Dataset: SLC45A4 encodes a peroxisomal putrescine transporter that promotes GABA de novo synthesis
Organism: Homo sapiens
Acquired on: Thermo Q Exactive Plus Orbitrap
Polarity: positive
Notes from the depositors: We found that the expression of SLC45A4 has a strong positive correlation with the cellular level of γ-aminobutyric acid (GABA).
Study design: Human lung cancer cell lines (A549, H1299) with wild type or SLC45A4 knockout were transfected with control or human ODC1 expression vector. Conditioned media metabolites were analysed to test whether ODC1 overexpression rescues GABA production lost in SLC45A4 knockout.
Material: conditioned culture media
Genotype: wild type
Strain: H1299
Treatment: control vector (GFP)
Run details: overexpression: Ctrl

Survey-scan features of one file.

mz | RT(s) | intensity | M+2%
161.046 | 1170 | 6.5e4 | -
138.030 | 1172 | 1.2e5 | -
228.071 | 1172 | 7.5e4 | -
198.062 | 1172 | 5.4e4 | -
323.197 | 1178 | 4.6e4 | -
173.079 | 1180 | 1.6e5 | -
216.099 | 1181 | 5.2e4 | -
232.066 | 1183 | 4.8e4 | -
113.035 | 1184 | 4.7e4 | -
551.633 | 1184 | 5.2e4 | -
279.074 | 1185 | 1.3e5 | -
178.073 | 1186 | 5.0e4 | -
550.629 | 1188 | 1.1e5 | -
179.127 | 1188 | 5.1e4 | -
217.107 | 1188 | 1.1e5 | -
395.239 | 1191 | 4.4e4 | -
153.103 | 1195 | 5.0e4 | -
178.134 | 1198 | 2.1e5 | -
179.057 | 1206 | 4.9e4 | -
129.077 | 1207 | 6.0e4 | -
269.090 | 1209 | 4.7e4 | -
116.144 | 1209 | 2.0e5 | -
233.005 | 1209 | 4.6e4 | -
309.218 | 1209 | 4.5e4 | -
250.058 | 1211 | 8.2e4 | -
415.278 | 1220 | 4.5e4 | -
183.161 | 1223 | 5.1e4 | -
143.118 | 1229 | 1.0e5 | -
89.116 | 1232 | 1.3e5 | -
102.067 | 1234 | 2.4e5 | -
158.154 | 1245 | 2.0e5 | -
496.304 | 1246 | 4.6e4 | -
254.029 | 1253 | 4.8e4 | -
252.171 | 1275 | 9.0e4 | -
93.022 | 1276 | 4.8e4 | -
116.090 | 1282 | 1.0e5 | -
119.126 | 1285 | 5.2e4 | -
419.314 | 1291 | 4.9e4 | -
457.304 | 1293 | 5.2e4 | -
254.136 | 1295 | 1.5e5 | -
